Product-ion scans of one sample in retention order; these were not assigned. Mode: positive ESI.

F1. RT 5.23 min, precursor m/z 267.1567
95.0878:14 99.0798:20 101.0586:14 121.0996:17 143.0831:13 163.1098:13 167.0878:15 216.1249:13 249.1433:29 267.1552:100

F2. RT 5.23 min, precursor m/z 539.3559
99.0451:34 137.1345:32 184.0749:26 227.1267:46 351.2434:28 519.3176:39 521.3428:58 536.3340:30 537.3320:51 539.3577:100

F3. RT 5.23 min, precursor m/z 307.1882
93.0673:23 101.0586:23 133.0836:25 135.0787:23 139.1097:26 155.0942:23 171.1174:25 290.1835:23 291.1959:29 307.1907:100

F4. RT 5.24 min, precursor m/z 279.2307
95.0852:34 135.1160:29 149.0208:44 154.1324:29 183.1063:29 243.2085:25 261.1855:31 261.2205:23 263.2031:24 279.2285:100

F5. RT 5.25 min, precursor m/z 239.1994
115.0736:70 135.1166:54 139.1101:77 177.1663:55 178.1273:99 180.1490:68 211.2034:100 222.1132:65 222.1527:57 239.2026:74

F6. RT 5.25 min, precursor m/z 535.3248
184.0722:54 245.1416:19 307.1884:17 333.1687:18 337.2028:18 374.2207:15 517.3007:19 533.3101:48 533.3709:17 535.3251:100

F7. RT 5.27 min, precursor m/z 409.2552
109.0655:12 127.1123:13 135.1141:12 139.1204:15 171.1362:15 223.1338:26 375.2488:16 393.2577:13 407.2084:13 409.2541:100

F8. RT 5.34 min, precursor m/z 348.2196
123.0807:14 149.0230:24 166.0527:80 167.0541:22 168.0479:13 238.2162:25 284.2192:100 285.2278:12 330.2032:13 348.2197:66

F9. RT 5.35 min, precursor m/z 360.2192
111.0825:39 111.1139:31 149.0206:32 153.0927:38 166.0531:59 195.1741:51 212.2332:27 296.2182:100 343.2144:28 360.2157:40

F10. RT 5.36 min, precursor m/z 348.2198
149.0944:9 166.0532:34 167.0586:14 238.2204:16 239.2276:9 284.2199:100 329.2530:10 330.2082:9 332.2093:9 348.2179:43

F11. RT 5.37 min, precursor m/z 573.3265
125.0948:56 143.1070:56 153.0913:66 171.1018:59 227.1299:75 369.2281:66 385.2211:57 413.2131:57 555.3122:100 556.3224:69

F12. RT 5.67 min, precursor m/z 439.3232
89.0600:82 109.0995:52 133.0834:100 177.1109:78 261.2174:56 267.1635:50 327.2018:58 391.1441:54 421.3422:57 439.3295:78

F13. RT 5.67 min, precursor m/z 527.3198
99.0433:57 125.0942:60 133.0849:100 171.1074:76 201.1862:72 245.2032:70 385.2174:79 473.3641:54 491.3670:52 527.3198:52

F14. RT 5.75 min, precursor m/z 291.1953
97.1008:42 121.0634:50 153.1319:35 155.1039:52 175.1079:32 176.1450:54 273.1776:42 275.1946:49 275.2259:45 291.1909:100

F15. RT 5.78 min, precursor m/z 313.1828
91.0542:30 149.0599:23 155.1048:27 159.0147:24 181.1165:20 193.1565:21 279.2313:33 293.2074:24 294.2134:32 313.1810:100

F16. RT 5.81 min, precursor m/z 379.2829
89.0579:48 121.1011:53 125.0971:85 133.0866:49 149.1321:89 215.1469:50 223.1670:68 279.2357:47 361.2695:100 377.2173:48

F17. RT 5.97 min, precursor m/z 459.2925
109.0656:4 127.0753:6 169.1034:5 407.2902:5 415.3515:6 441.3479:4 443.3439:5 457.2467:7 457.3289:5 459.2908:100

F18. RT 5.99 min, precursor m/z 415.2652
127.1179:5 160.0980:7 169.1241:5 233.2327:6 245.1462:4 295.1592:5 379.3161:7 397.3182:5 398.2838:5 415.2666:100

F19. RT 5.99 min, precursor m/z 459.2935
109.1008:8 191.1072:6 422.3243:6 439.3179:7 441.2361:6 441.3053:6 443.2910:10 457.2793:9 457.3369:10 459.2920:100

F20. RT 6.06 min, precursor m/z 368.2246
91.0531:24 95.0830:7 171.0092:8 185.0249:8 277.2153:19 327.1990:93 328.1998:26 345.2082:100 346.2111:23 351.2530:45

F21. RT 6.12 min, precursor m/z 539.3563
95.0854:46 109.1009:44 125.0958:39 143.1057:65 197.1137:38 519.3500:40 523.3562:55 536.3515:39 537.3452:40 539.3516:100

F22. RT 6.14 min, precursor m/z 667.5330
135.0794:12 135.1164:10 145.1224:100 146.1259:14 179.1100:10 277.1787:11 289.2318:10 475.3101:15 651.3514:10 667.5359:11

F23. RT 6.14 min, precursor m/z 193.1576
93.0688:24 109.0655:21 109.0971:44 133.1029:31 135.1154:100 148.1157:33 149.1360:24 166.1356:21 175.1455:33 193.1562:99

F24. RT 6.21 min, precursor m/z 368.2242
91.0555:13 171.0100:12 213.0593:12 231.2089:11 285.1506:9 327.1981:79 328.2028:27 345.2079:100 346.2125:31 351.2549:17

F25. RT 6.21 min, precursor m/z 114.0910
113.2723:12 114.0438:20 114.0913:100 114.3030:4 114.5582:7

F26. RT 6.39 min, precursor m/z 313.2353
91.0517:5 114.0971:5 127.1098:8 128.1108:5 165.1305:5 275.2020:5 277.2128:11 295.2232:10 311.1904:5 313.2343:100

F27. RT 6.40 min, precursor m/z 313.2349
109.1001:10 125.0940:8 137.0980:10 161.1301:10 165.1241:8 171.1079:12 249.2191:11 277.2147:9 295.2281:19 313.2355:100

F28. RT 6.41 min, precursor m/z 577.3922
133.0829:7 189.1091:5 193.0499:7 250.1521:7 277.2138:5 283.1561:4 398.3187:5 495.3729:7 561.3657:5 577.3920:100

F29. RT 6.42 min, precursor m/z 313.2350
147.1158:13 155.1051:16 237.2209:13 270.2423:10 275.1989:10 277.2143:27 278.2215:11 295.2238:25 297.2320:10 313.2354:100

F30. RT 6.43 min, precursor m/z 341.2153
91.0523:94 109.1033:57 135.1211:45 163.0720:93 199.0428:53 298.2706:51 321.2479:56 325.2738:48 339.2852:63 341.2137:100

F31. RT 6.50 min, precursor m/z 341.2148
91.0539:23 133.1005:24 163.0747:33 171.0118:27 263.2372:23 298.2620:24 321.2440:25 321.2708:41 339.2873:52 341.2169:100

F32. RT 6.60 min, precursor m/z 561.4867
183.1153:19 199.1447:22 209.1338:22 284.3274:19 307.2632:23 438.2304:22 449.3679:27 559.3348:26 559.3774:19 561.4843:100

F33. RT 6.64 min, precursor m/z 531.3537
125.0950:43 201.1467:49 227.1270:68 343.2506:57 369.2285:46 371.2407:61 387.2403:70 513.3394:100 529.3524:47 531.3600:64

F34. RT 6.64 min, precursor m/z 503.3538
149.0975:11 155.1019:11 227.1298:19 245.1363:24 313.2749:22 483.3662:12 484.3795:14 485.3328:15 501.3170:24 503.3528:100

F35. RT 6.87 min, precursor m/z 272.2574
109.1050:14 111.1187:18 113.1010:13 143.1093:13 163.1537:14 167.1469:14 196.1280:13 225.2194:16 227.0981:14 272.2548:100

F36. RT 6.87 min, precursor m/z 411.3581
103.0743:41 133.0867:24 145.1212:25 147.1037:29 157.0973:25 271.1506:33 393.3154:36 393.3464:36 397.2947:26 411.3601:100

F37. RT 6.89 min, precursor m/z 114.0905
111.5167:9 114.0901:100

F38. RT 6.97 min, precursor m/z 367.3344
95.0826:26 107.0816:16 123.1154:15 133.1014:23 159.1158:29 173.1310:20 349.2936:24 365.2384:14 365.2852:15 367.3336:100

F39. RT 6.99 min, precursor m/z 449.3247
133.0860:56 235.1634:57 245.1589:55 375.3257:56 385.3095:96 403.3136:59 404.3227:66 431.3160:95 433.3106:100 447.3122:70

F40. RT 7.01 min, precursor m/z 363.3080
89.0582:57 127.1523:35 133.0846:70 149.1290:46 172.0949:39 195.1203:81 304.2107:42 325.1742:35 347.2621:45 363.3033:100

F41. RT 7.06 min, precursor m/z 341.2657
142.1574:26 147.1233:25 155.1058:30 253.2243:33 280.2640:40 298.2724:57 301.1385:29 324.2641:32 325.2719:50 341.2705:100

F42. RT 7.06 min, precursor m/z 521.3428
125.0957:9 171.0997:18 225.1076:8 370.1717:7 419.2756:8 471.3419:8 485.3518:7 503.4210:8 519.3301:16 521.3447:100

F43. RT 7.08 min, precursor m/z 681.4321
125.0989:5 227.1232:5 274.2183:4 323.2664:4 491.3268:5 493.3210:6 678.4398:4 679.4189:14 679.4557:7 681.4317:100

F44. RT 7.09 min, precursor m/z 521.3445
153.0930:14 155.1538:10 179.1023:11 227.1233:12 239.1819:10 246.1389:14 257.1919:11 423.3293:10 519.3410:14 521.3433:100

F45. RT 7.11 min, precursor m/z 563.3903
177.0938:5 191.1019:7 207.0968:5 383.3301:100 384.3331:34 385.3409:8 401.3389:9 457.3629:5 560.4043:6 561.3425:15

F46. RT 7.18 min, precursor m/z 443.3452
95.0860:100 107.0825:66 123.1191:88 125.1330:66 135.1138:69 161.1313:67 229.1966:76 425.3117:65 427.3118:93 441.3329:98

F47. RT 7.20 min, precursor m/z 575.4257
117.0894:15 199.1443:19 395.3681:41 396.3591:18 397.3423:19 413.3749:100 414.3776:48 415.3736:14 572.3842:41 573.3703:35

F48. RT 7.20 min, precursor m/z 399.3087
126.1381:8 175.1466:9 191.1750:12 200.0729:8 311.2727:8 363.3226:9 375.2682:10 380.3264:9 397.3111:10 399.3071:100

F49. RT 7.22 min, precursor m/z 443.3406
153.0880:11 191.1795:14 217.1947:18 423.3553:11 423.3599:12 425.3013:14 425.3188:11 425.3775:13 441.3456:17 443.3369:100

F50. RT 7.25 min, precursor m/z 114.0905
96.0812:12 111.9771:7 114.0906:100

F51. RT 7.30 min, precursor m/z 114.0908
97.0736:14 114.0903:100

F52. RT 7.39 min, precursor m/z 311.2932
97.1003:69 109.1007:69 111.1182:97 149.1261:69 171.1359:58 191.1724:65 275.2739:100 277.2545:62 293.2770:92 311.2920:92

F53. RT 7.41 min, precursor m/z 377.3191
109.0988:17 157.0958:19 159.1147:16 160.1258:15 183.1181:19 199.1446:24 200.1495:20 251.1803:15 252.1918:15 377.3170:100

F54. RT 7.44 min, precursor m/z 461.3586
135.1143:42 153.0898:71 177.1627:34 415.3564:56 441.3060:35 443.3524:33 445.3289:36 459.3173:59 459.3509:46 461.3605:100

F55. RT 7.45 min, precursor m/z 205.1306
87.0401:16 135.9730:21 144.1053:15 148.0748:19 149.0247:15 149.0926:22 186.0948:15 193.0997:19 194.1204:15 205.1267:100

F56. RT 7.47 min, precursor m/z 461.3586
123.1160:58 153.0896:65 201.1633:61 415.3579:81 423.2905:63 423.4214:61 443.3481:100 444.3337:62 459.3084:77 459.3464:68

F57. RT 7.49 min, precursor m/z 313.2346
96.0947:15 155.1067:13 161.1312:23 167.0725:15 197.1959:14 209.1704:13 256.2575:18 288.6853:15 291.1666:14 313.2342:100

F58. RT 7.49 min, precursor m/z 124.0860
80.9303:7 82.0268:9 124.0856:100

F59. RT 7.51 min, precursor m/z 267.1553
83.0835:9 91.0508:10 101.0598:11 111.1182:11 163.1081:11 172.0897:9 209.1100:10 233.1600:12 249.1497:9 267.1570:100

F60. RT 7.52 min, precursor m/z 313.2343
81.0770:9 83.0854:8 107.0856:8 211.1821:10 261.1627:9 272.2988:10 288.6861:10 290.6952:12 295.1935:8 313.2348:100

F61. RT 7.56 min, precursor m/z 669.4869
133.0850:17 355.2397:8 357.2625:10 387.2333:16 507.3566:8 589.4243:12 590.4306:9 667.4014:8 667.4587:15 669.4924:100

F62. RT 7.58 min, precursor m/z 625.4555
133.1005:7 137.1318:7 307.2082:7 311.2195:8 437.3712:7 563.3558:7 607.4411:10 611.4690:7 623.4308:10 625.4611:100

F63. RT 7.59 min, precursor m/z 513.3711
141.1045:6 153.0880:6 171.1028:6 357.2603:6 397.2762:8 473.3205:6 493.3332:6 510.3403:7 511.3612:13 513.3740:100

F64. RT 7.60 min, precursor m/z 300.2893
97.1005:46 111.0784:65 163.1513:71 165.1611:66 245.2212:58 247.2390:47 253.2463:51 281.2461:82 283.2646:76 300.2921:100

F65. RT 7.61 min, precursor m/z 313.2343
95.0832:16 135.1143:9 137.1044:10 213.1223:10 219.1754:9 225.1641:10 235.1253:9 270.2798:9 298.1351:12 313.2349:100

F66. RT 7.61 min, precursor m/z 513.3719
157.0999:5 211.1331:5 265.1716:5 357.2524:6 375.2145:4 497.3571:6 498.5214:4 510.5162:5 511.3573:8 513.3745:100

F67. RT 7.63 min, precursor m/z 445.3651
135.1177:21 239.1778:28 381.3148:51 383.3745:21 427.3241:100 428.3220:45 429.2925:26 429.3404:21 443.3447:47 445.3629:55

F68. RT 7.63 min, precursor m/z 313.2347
95.0863:12 149.0611:9 199.1523:9 250.1491:11 255.2085:9 265.2137:9 269.1914:9 295.2621:8 296.2886:9 313.2361:100

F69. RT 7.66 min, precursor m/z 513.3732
125.0977:8 145.1071:5 167.0681:5 363.1606:6 411.3228:6 475.2981:5 475.3495:5 494.4133:7 511.3438:9 513.3743:100

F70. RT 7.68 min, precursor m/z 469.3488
139.0774:6 165.0912:6 217.1537:6 313.2713:8 434.3577:6 453.3394:21 454.3406:8 467.3142:7 467.3207:6 469.3493:100

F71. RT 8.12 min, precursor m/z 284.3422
99.1305:4 111.0984:4 115.0936:4 123.1387:5 181.1906:4 223.1635:4 223.2636:5 242.1161:4 265.2989:7 284.3430:100

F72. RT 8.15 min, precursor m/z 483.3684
95.0831:9 102.0641:5 125.0950:14 171.1013:6 172.1081:6 189.1164:10 227.1256:6 480.4029:5 481.3579:23 483.3718:100

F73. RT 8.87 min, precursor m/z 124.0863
120.0815:3 124.0874:100

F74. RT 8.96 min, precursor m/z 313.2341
97.1031:5 109.1031:4 121.0900:4 149.0223:4 226.0840:4 239.1420:3 259.0148:4 267.1502:5 310.8559:5 313.2359:100

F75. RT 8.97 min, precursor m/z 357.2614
89.0624:11 97.1050:8 107.0647:5 139.1512:5 261.1469:6 283.1658:5 339.1597:5 341.0258:5 355.2799:54 357.2603:100

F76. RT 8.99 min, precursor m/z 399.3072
136.1238:6 167.0829:7 199.0746:11 201.1605:7 209.0785:7 316.1888:7 352.6773:7 384.2955:9 397.3870:6 399.3065:100

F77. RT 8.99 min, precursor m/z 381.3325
177.1098:11 235.1589:11 237.1478:16 313.2298:10 324.3288:11 337.1014:11 339.2036:14 361.1957:10 379.2061:11 381.3328:100

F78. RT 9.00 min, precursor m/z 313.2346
111.1183:4 156.8225:4 166.1181:4 190.0619:3 194.0790:5 205.1561:5 257.2294:6 311.1816:4 311.2802:4 313.2343:100

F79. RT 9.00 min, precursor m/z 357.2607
107.0693:4 109.0990:5 111.0827:5 177.0861:6 221.0604:5 303.1578:5 304.2249:4 325.1914:6 355.2814:29 357.2606:100

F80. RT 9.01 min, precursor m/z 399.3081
161.1313:4 165.1689:4 199.1468:3 267.1600:4 299.1617:5 353.1705:4 357.1682:4 361.2677:3 380.7069:4 399.3090:100

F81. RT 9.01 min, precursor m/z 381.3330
112.0529:17 117.0894:13 125.1288:12 133.0827:13 149.0927:14 227.1704:16 253.1136:13 337.1929:23 363.1747:11 381.3333:100

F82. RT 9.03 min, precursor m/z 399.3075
95.0848:8 116.1085:4 172.1083:4 284.2610:5 299.1646:5 325.1496:4 345.3056:4 389.7127:4 397.3795:6 399.3092:100

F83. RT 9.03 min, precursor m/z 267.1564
87.0477:7 101.0577:7 124.1124:7 172.0958:14 186.1119:33 191.1075:8 223.1048:8 249.1428:12 251.1566:8 267.1562:100

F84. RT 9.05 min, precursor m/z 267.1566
100.9690:8 101.0573:19 123.0804:14 154.0936:11 186.1125:39 187.1164:9 194.0793:14 197.1155:10 227.1318:10 267.1590:100

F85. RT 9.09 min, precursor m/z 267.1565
100.0461:8 101.0594:8 151.0607:10 172.0974:24 186.1093:41 208.0939:9 221.1373:9 233.1635:10 249.1473:18 267.1563:100

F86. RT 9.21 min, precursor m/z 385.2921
181.1838:15 183.0968:12 188.0855:15 208.1397:14 220.1451:20 229.0441:16 229.1464:13 244.1517:12 383.1080:12 385.2929:100

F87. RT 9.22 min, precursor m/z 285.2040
80.9447:26 156.1088:31 161.0532:34 171.1107:31 175.1101:28 199.1188:28 208.1455:30 250.1524:27 280.1298:25 285.2048:100

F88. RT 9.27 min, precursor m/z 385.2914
95.0821:15 133.0861:12 183.0858:12 190.0590:15 221.1223:13 226.0599:12 227.0264:15 330.1476:14 383.2796:34 385.2908:100

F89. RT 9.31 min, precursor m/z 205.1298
101.0609:65 131.0848:27 137.0697:32 148.0969:32 149.0662:30 162.1075:28 163.0984:45 171.0979:29 178.1206:29 205.1322:100

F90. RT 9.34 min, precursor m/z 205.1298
87.0496:29 101.0578:29 108.0840:23 130.0829:18 144.1006:37 147.1187:24 164.0977:22 178.1181:20 189.0931:24 205.1315:100

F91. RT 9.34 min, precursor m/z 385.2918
95.0861:10 156.0791:9 215.0805:8 225.2511:8 226.9640:8 300.1541:8 310.1592:8 383.3544:8 383.4432:8 385.2941:100

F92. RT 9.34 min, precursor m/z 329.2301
131.0917:12 149.1342:12 193.1525:13 200.9946:13 205.2019:13 213.1054:13 267.0856:12 267.1441:12 327.2422:19 329.2311:100

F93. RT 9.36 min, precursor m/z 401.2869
199.0709:4 218.1292:5 233.0785:5 299.1569:9 312.0665:5 343.2177:5 399.2466:9 399.3080:100 399.3992:4 401.2885:58

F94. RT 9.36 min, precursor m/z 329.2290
100.0839:12 107.9723:12 125.0622:12 176.1482:11 203.0969:10 287.1745:11 294.2078:12 296.1820:10 327.2501:10 329.2289:100

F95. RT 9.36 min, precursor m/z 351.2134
89.0597:13 133.0831:14 207.2172:8 233.1361:10 305.2141:8 334.2025:10 334.3225:12 335.2827:23 349.1926:22 351.2142:100

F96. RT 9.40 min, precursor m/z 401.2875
99.1117:4 124.0837:4 186.1304:6 199.0688:11 288.2908:4 299.1610:5 399.1372:6 399.2484:8 399.3078:100 401.2859:80

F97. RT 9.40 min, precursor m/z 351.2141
113.1314:11 133.0840:12 151.0925:10 185.1931:10 225.1137:10 333.2056:24 333.2979:10 335.2782:26 349.1989:49 351.2137:100

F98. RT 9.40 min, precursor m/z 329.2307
83.0601:13 95.0822:11 139.1115:12 161.0911:12 171.1030:13 293.1789:12 309.2004:15 327.1603:13 327.2350:12 329.2263:100

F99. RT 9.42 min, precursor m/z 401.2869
106.0760:4 177.1840:5 199.0703:4 299.1730:4 300.1814:5 314.2336:4 316.1572:5 335.2100:5 399.3069:100 401.2885:59

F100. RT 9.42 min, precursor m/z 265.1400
137.0975:17 165.1101:19 172.1004:15 189.1640:16 207.0570:19 209.1134:15 231.2155:17 247.0617:22 249.1403:16 265.1401:100

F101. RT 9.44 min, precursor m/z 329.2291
125.1021:10 147.1160:11 175.0652:11 209.1101:14 211.1158:12 285.1933:12 327.1742:11 327.2102:12 327.2557:16 329.2288:100

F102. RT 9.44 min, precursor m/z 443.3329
90.9750:8 125.1354:9 227.1193:8 285.0792:7 294.1768:7 301.1843:8 318.1432:8 368.2309:8 441.1753:8 443.3326:100

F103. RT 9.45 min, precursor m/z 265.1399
107.0713:17 164.0847:11 178.1166:21 187.1078:9 224.1212:20 247.2209:8 248.1313:16 249.1439:18 250.1302:14 265.1405:100

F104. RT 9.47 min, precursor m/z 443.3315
248.0564:16 249.1535:13 285.1768:12 300.2262:12 396.2231:12 423.3524:15 427.3537:16 441.3177:18 441.3460:24 443.3337:100

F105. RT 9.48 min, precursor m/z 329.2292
100.0780:13 155.9997:14 189.0112:14 268.0939:13 273.1040:12 289.1254:12 327.1498:14 327.2073:10 327.3835:10 329.2274:100

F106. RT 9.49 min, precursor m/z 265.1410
98.9812:12 99.0465:12 123.0914:9 161.1316:10 178.1329:12 220.1040:10 247.1652:10 249.1514:24 251.1348:11 265.1407:100

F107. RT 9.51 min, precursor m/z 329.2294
174.1461:10 183.0996:10 234.1269:10 283.1628:15 294.1806:10 295.1942:10 305.0648:9 327.2400:10 327.2646:11 329.2291:100

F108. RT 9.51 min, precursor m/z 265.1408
162.1046:12 165.1134:17 189.1505:11 204.1012:11 210.0919:12 221.1906:11 228.1725:9 247.0119:11 249.1449:24 265.1424:100

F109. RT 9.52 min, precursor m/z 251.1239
151.1072:22 172.0927:15 191.1627:14 192.1260:15 193.1264:17 207.0256:15 212.0763:15 235.1318:16 249.1192:16 251.1250:100

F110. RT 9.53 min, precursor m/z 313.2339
85.0595:5 134.0902:5 145.0711:4 215.1443:5 226.9486:4 254.0882:4 279.2302:4 295.1732:4 311.2344:5 313.2346:100

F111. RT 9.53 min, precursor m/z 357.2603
125.0932:2 184.8845:3 205.0733:2 234.1387:3 300.7566:3 338.3509:3 340.3102:3 355.1693:2 355.2812:29 357.2603:100

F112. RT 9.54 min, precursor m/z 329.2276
167.1086:9 205.0221:8 211.1678:8 263.1231:7 271.1193:8 289.1620:11 295.1801:11 327.1490:12 327.2481:9 329.2297:100

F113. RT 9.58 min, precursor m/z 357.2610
201.1156:3 205.0138:3 264.9454:2 265.1719:2 311.8770:3 355.1049:3 355.1423:2 355.2816:31 355.3652:2 357.2621:100

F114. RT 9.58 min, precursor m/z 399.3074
109.0658:4 113.0611:4 134.0904:4 159.0010:3 207.1171:3 299.1618:4 380.3079:4 393.4697:4 395.6574:3 399.3065:100

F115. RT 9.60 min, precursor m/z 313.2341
95.0860:4 111.0805:3 127.1091:4 190.1001:3 214.1045:3 221.1104:4 226.2872:4 237.1539:4 279.2052:5 313.2352:100

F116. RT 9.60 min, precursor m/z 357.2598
80.9464:4 181.1247:4 230.9856:3 253.9777:5 273.9878:4 291.2482:5 311.8836:3 355.2378:3 355.2806:33 357.2600:100

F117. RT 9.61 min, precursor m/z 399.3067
110.0708:4 153.0609:4 167.0443:4 199.0672:4 213.1282:4 240.0990:4 299.1754:5 333.2107:4 365.1966:4 399.3081:100

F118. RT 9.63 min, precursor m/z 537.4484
173.1009:4 183.2153:5 283.1839:5 284.2981:4 285.3012:4 309.2215:5 311.2194:34 312.2211:5 521.8989:4 537.4479:100

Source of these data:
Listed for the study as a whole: Homo sapiens, environmental samples
Acquired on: maXis
Preparation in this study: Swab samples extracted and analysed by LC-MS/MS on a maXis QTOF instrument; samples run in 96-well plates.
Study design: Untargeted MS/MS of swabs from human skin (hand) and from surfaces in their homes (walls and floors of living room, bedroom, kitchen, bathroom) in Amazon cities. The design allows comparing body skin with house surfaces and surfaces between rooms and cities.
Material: house wall surface
Dataset: Amazon skin and environmental samples
Repository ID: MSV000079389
